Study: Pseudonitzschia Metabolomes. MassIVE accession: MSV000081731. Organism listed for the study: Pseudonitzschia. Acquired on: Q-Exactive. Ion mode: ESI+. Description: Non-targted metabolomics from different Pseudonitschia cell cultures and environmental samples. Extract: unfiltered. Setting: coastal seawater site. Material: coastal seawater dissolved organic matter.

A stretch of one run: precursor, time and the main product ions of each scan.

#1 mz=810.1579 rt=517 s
strong (>30%): 554.3338
medium (5-30%): 104.1071 184.0738 682.2463 810.1599
weak (<5%): 79.0546 91.0545 346.1862

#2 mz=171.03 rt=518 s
strong (>30%): 97.0078 120.0238 130.0081 148.0187
medium (5-30%): 78.9973

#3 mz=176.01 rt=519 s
strong (>30%): 106.9921 125.0027
medium (5-30%): 97.0077 148.0187 158.0032 166.0293 176.0136
weak (<5%): 78.9973

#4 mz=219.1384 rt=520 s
strong (>30%): 177.0914 219.1385
medium (5-30%): 121.0650 149.0601 149.0963 163.0758 164.0836 191.1069
weak (<5%): 135.0806

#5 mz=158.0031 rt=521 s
strong (>30%): 97.0077 106.9920 125.0025
medium (5-30%): 78.9972

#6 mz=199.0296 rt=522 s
strong (>30%): 106.9920 125.0025 158.0030
medium (5-30%): 97.0077 176.0135
weak (<5%): 78.9972

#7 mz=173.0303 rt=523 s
strong (>30%): 122.0193 150.0143
medium (5-30%): 99.0033 132.0036
weak (<5%): 173.0302

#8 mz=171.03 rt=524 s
strong (>30%): 97.0078 120.0238 130.0081 148.0187
medium (5-30%): 78.9973

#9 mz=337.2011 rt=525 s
strong (>30%): 97.0286 151.0758 193.1227 305.1739 337.2009
medium (5-30%): 107.0857 111.0807 121.1015 123.0807 129.0549 137.0601 169.1226 235.1337 247.1334

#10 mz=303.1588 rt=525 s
strong (>30%): 203.1070 245.1177 303.1591
medium (5-30%): 83.0858 161.0601 161.0964 175.1122 177.0551 187.0758 201.0913 202.0992 227.1073 243.1384 261.1488

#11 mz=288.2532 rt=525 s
strong (>30%): 88.0760 288.2539
medium (5-30%): 102.0553 120.0658 242.2483 270.2432
weak (<5%): 106.0864 116.0711 166.9719 194.9664 212.2388 223.9198 246.9446 270.1555

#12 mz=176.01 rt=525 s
strong (>30%): 106.9921 125.0027
medium (5-30%): 97.0078 148.0187 158.0032 166.0294 176.0137
weak (<5%): 78.9973

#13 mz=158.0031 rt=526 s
strong (>30%): 97.0077 106.9920 125.0025
medium (5-30%): 78.9972

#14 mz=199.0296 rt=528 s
strong (>30%): 106.9919 125.0025 158.0030
medium (5-30%): 97.0076 176.0135
weak (<5%): 78.9972 148.0185

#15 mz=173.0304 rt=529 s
strong (>30%): 122.0193 150.0143
medium (5-30%): 99.0033 132.0036
weak (<5%): 173.0302

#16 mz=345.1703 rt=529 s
strong (>30%): 83.0494 111.0443 121.0650 137.0600 163.1121 165.0551 207.1382 235.1329 301.1799 345.1695
medium (5-30%): 109.0651 135.0443 147.0807 189.0550

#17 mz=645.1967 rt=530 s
strong (>30%): 481.3071 645.1954
medium (5-30%): 104.1072 184.0737
weak (<5%): 95.0496 303.2062

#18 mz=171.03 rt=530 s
strong (>30%): 97.0078 120.0238 130.0081 148.0187
medium (5-30%): 78.9973

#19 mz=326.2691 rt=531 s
strong (>30%): 82.0654 308.2583
medium (5-30%): 80.0498 83.0858 91.0544 93.0701 94.0653 97.1014 110.0602 112.0759 181.1590 290.2475 302.9463
weak (<5%): 278.2485

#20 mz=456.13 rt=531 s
strong (>30%): 420.1558 456.1326
medium (5-30%): 384.1790
weak (<5%): 95.0492 105.0701 109.0654 149.0964 161.0967 447.3477

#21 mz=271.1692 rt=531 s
strong (>30%): 215.1074 271.1698
medium (5-30%): 145.1014 161.0602 173.0966 187.1123 229.1593
weak (<5%): 105.0702 119.0859 133.1014 171.1171 183.1172 211.1484 211.9893

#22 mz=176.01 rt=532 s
strong (>30%): 106.9921 125.0027
medium (5-30%): 97.0078 148.0187 158.0032 166.0294 176.0137
weak (<5%): 78.9973

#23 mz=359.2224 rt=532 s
strong (>30%): 133.0651 133.1014 151.0758 161.0964 207.1383 341.2125 359.2237
medium (5-30%): 95.0494 105.0702 123.0807 145.1015 179.1070 189.1277 197.1176

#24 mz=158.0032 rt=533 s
strong (>30%): 97.0076 106.9919 125.0025
medium (5-30%): 78.9972

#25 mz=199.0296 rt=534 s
strong (>30%): 106.9920 125.0025 158.0030
medium (5-30%): 97.0077 176.0135
weak (<5%): 78.9972 148.0186

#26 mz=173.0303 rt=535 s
strong (>30%): 122.0194 150.0144
medium (5-30%): 99.0034 132.0037
weak (<5%): 173.0303

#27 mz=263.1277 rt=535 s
strong (>30%): 186.0077 195.0130
medium (5-30%): 121.0047 130.0101 137.0236 149.0237 204.0183 209.0286 214.0389 221.1178 223.0445
weak (<5%): 196.0155

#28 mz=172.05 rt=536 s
strong (>30%): 121.0048 130.0101
medium (5-30%): 97.0078 139.0155 149.0235
weak (<5%): 148.9773

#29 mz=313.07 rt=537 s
strong (>30%): 149.0236 177.0549 257.0039
medium (5-30%): 187.0348 257.0397 313.0661
weak (<5%): 229.0093

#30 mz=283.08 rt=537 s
strong (>30%): 183.0236 201.0341 211.0548 229.0654 239.0498 255.0446 257.0603
medium (5-30%): 105.0336 149.0236 195.0110 211.0202 223.0444 229.0301 239.0855

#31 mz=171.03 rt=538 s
strong (>30%): 97.0078 120.0238 130.0081 148.0187
medium (5-30%): 78.9973

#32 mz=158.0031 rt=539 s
strong (>30%): 97.0077 106.9920 125.0025
medium (5-30%): 78.9972

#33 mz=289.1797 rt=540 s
strong (>30%): 149.0601 271.1695 289.1798
medium (5-30%): 109.0651 121.1014 147.0808 149.0964 151.0756 177.0916 189.1277 191.1070 192.1149 213.1278 229.1590

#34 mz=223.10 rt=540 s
strong (>30%): 149.0235
medium (5-30%): 177.0548 178.9713

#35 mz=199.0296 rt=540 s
strong (>30%): 106.9920 125.0025 158.0030
medium (5-30%): 97.0076 176.0135
weak (<5%): 78.9972 148.0185

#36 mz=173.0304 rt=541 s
strong (>30%): 122.0193 150.0143
medium (5-30%): 99.0033 132.0036
weak (<5%): 173.0302

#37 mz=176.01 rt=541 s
strong (>30%): 106.9921 125.0027
medium (5-30%): 97.0078 148.0187 158.0032 166.0294 176.0137
weak (<5%): 78.9973

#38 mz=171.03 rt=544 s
strong (>30%): 97.0078 120.0237 130.0081 148.0187
medium (5-30%): 78.9973

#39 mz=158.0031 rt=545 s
strong (>30%): 97.0077 106.9920 125.0025
medium (5-30%): 78.9972

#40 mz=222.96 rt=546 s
strong (>30%): 149.0236 222.9615
medium (5-30%): 177.0549 178.9714
weak (<5%): 176.9810

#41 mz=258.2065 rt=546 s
strong (>30%): 226.1807
medium (5-30%): 81.0702 83.0858 95.0857 97.1013 107.0857 121.1013 163.1485 173.1328 180.1750 181.1591

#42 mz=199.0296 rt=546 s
strong (>30%): 106.9920 125.0025 158.0030
medium (5-30%): 97.0077 176.0135
weak (<5%): 78.9972 148.0186

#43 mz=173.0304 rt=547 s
strong (>30%): 122.0193 150.0143
medium (5-30%): 99.0033 132.0036
weak (<5%): 173.0302

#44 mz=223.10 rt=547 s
strong (>30%): 149.0236
medium (5-30%): 177.0549 178.9714
weak (<5%): 176.9810 199.9968

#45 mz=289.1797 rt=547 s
strong (>30%): 107.0494 107.0856 149.0601 167.1071 247.1698 289.1794
medium (5-30%): 109.0650 121.1015 123.0807 125.0964 149.0966 151.0758 229.1592 271.1695

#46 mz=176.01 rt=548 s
strong (>30%): 106.9921 125.0027
medium (5-30%): 97.0078 148.0187 158.0032 166.0294 176.0137
weak (<5%): 78.9973

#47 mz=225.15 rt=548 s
strong (>30%): 196.9620 214.9727 225.1490
medium (5-30%): 151.0285 186.9776
weak (<5%): 83.0495 127.0755 165.0912 168.9669 169.0865 178.9731 194.9663 209.1178 222.9616

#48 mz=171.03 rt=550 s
strong (>30%): 97.0077 120.0237 130.0081 148.0186
medium (5-30%): 78.9973

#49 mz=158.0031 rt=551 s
strong (>30%): 97.0076 106.9919 125.0025
medium (5-30%): 78.9972

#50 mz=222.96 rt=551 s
strong (>30%): 149.0237 222.9615
medium (5-30%): 176.9810 177.0549 178.9715 199.9969
weak (<5%): 194.9664

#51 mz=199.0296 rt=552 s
strong (>30%): 106.9919 125.0025 158.0030
medium (5-30%): 97.0076 176.0135
weak (<5%): 148.0185

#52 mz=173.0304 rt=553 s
strong (>30%): 122.0193 150.0142
medium (5-30%): 99.0033 132.0036
weak (<5%): 173.0302

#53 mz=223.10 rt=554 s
strong (>30%): 149.0236 178.9715
medium (5-30%): 176.9810 177.0549 199.9969
weak (<5%): 194.9663

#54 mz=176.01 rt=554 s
strong (>30%): 106.9921 125.0027
medium (5-30%): 97.0078 148.0187 158.0032 166.0294 176.0137
weak (<5%): 78.9973

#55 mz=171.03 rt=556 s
strong (>30%): 97.0078 120.0238 130.0081 148.0187
medium (5-30%): 78.9973

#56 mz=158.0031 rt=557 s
strong (>30%): 97.0076 106.9919 125.0025
medium (5-30%): 78.9972

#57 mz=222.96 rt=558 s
strong (>30%): 149.0236 178.9715 222.9615
medium (5-30%): 176.9810 177.0549 194.9665 199.9968

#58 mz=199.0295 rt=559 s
strong (>30%): 106.9919 125.0025 158.0030
medium (5-30%): 97.0076 176.0135
weak (<5%): 78.9972 148.0185

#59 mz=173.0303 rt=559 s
strong (>30%): 122.0193 150.0143
medium (5-30%): 99.0033 132.0036
weak (<5%): 173.0302

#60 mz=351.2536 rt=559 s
strong (>30%): 93.0702 105.0700 119.0858 121.1014 133.1013 139.0756 161.1328 175.1484 235.1332 241.1952 259.2061 291.1956 319.1909 351.2540

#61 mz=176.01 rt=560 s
strong (>30%): 106.9921 125.0027
medium (5-30%): 97.0078 148.0187 158.0032 166.0294 176.0137
weak (<5%): 78.9973

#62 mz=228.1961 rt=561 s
strong (>30%): 81.0702 83.0858 95.0857 109.1014 175.1485 193.1590
medium (5-30%): 97.1014 111.0807 119.0857 133.1014 147.1172 163.9407 181.9509 228.1983

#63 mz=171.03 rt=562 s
strong (>30%): 97.0078 120.0238 130.0081 148.0187
medium (5-30%): 78.9973

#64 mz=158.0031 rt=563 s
strong (>30%): 97.0077 106.9920 125.0025
medium (5-30%): 78.9972

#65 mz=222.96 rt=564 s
strong (>30%): 149.0237 178.9715 222.9615
medium (5-30%): 176.9809 177.0549 194.9664 199.9968
weak (<5%): 163.1121

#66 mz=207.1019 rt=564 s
strong (>30%): 189.0914
medium (5-30%): 105.0701 115.9643 119.0857 133.1015 147.0807 161.0965 207.1019
weak (<5%): 91.0543 109.0650 133.9749 147.1170

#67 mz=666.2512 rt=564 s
strong (>30%): 538.3385
medium (5-30%): 104.1071 184.0738 346.1869 666.2514
weak (<5%): 79.0545 81.0702 91.0543

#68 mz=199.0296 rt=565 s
strong (>30%): 106.9920 125.0025 158.0030
medium (5-30%): 97.0076 176.0135
weak (<5%): 148.0186

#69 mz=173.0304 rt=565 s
strong (>30%): 122.0193 150.0142
medium (5-30%): 99.0033 132.0036
weak (<5%): 173.0302

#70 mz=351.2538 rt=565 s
strong (>30%): 105.0701 119.0858 121.1014 133.1014 147.1171 161.1329 175.1484 241.1955 259.2059 351.2535
medium (5-30%): 81.0701 93.0700 95.0857 171.1171

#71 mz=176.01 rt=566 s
strong (>30%): 106.9921 125.0027
medium (5-30%): 97.0078 148.0187 158.0032 166.0294 176.0137
weak (<5%): 138.0343

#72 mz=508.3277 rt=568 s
strong (>30%): 104.1072 508.3282
medium (5-30%): 132.1022 178.1077
weak (<5%): 86.0967

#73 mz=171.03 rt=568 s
strong (>30%): 97.0078 120.0238 130.0081 148.0187
medium (5-30%): 78.9973

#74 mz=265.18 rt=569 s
strong (>30%): 247.1696 265.1803
medium (5-30%): 145.1015 159.1173 191.1071 201.1642 205.1226
weak (<5%): 121.1014 131.0857 219.1745 222.9616 223.9652 241.8759 248.0660

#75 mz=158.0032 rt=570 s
strong (>30%): 97.0077 106.9920 125.0025
medium (5-30%): 78.9972
weak (<5%): 148.0186

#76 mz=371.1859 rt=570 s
strong (>30%): 109.0650 371.1840
medium (5-30%): 81.0701 91.0544 93.0699 95.0493 107.0857 131.0860 137.0599 143.0860 149.0603 187.0758 215.0705 229.0865

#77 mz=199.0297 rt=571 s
strong (>30%): 106.9920 125.0026 158.0030
medium (5-30%): 97.0077 176.0136
weak (<5%): 78.9972 148.0186

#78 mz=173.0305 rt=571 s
strong (>30%): 122.0193 150.0142
medium (5-30%): 99.0033 132.0036 173.0302

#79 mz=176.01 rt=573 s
strong (>30%): 106.9921 125.0028
medium (5-30%): 97.0078 138.0344 148.0188 158.0033 166.0295 176.0138
weak (<5%): 78.9973

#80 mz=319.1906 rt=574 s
strong (>30%): 95.0858 107.0858 277.1402 287.1242 319.1888
medium (5-30%): 81.0702 109.0651 109.1014 119.0859 123.0806 151.0757 217.1231 259.1297 301.1799

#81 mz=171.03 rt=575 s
strong (>30%): 97.0078 120.0238 130.0082 148.0188
medium (5-30%): 78.9973 111.0234 137.1327

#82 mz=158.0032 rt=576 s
strong (>30%): 97.0077 106.9920 125.0025
medium (5-30%): 78.9972
weak (<5%): 148.0186

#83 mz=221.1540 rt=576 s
strong (>30%): 161.1328 221.1542
medium (5-30%): 133.1014 151.0757
weak (<5%): 85.0286 119.0858 121.1013 145.1014 165.0913 174.9853 175.1484 179.1434 185.1328 203.1434

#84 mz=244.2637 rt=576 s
strong (>30%): 226.2536
medium (5-30%): 83.0858 97.1014 244.2639

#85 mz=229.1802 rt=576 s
strong (>30%): 95.0857 123.0806 137.1328 141.0912 155.1434 197.1540
medium (5-30%): 81.0702 83.0858 122.0195 151.1485 169.1590 183.1168
weak (<5%): 99.0808 127.1120

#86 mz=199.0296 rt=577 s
strong (>30%): 106.9920 125.0025 158.0030
medium (5-30%): 97.0077 176.0135
weak (<5%): 78.9972 148.0186

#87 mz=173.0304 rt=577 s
strong (>30%): 122.0193 150.0142
medium (5-30%): 99.0033 132.0036 173.0302

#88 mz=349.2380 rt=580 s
strong (>30%): 105.0701 119.0858 131.0857 133.1013 145.1014 159.1171 173.1328 215.1799 229.1954 239.1797 257.1902 349.2383
medium (5-30%): 93.0701 95.0857

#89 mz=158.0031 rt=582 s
strong (>30%): 97.0077 106.9920 125.0026
medium (5-30%): 78.9973
weak (<5%): 148.0186

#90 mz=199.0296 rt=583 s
strong (>30%): 106.9920 125.0025 158.0030
medium (5-30%): 97.0077 176.0135
weak (<5%): 148.0186

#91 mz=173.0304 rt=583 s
strong (>30%): 122.0193 150.0142
medium (5-30%): 99.0033 132.0036 173.0302
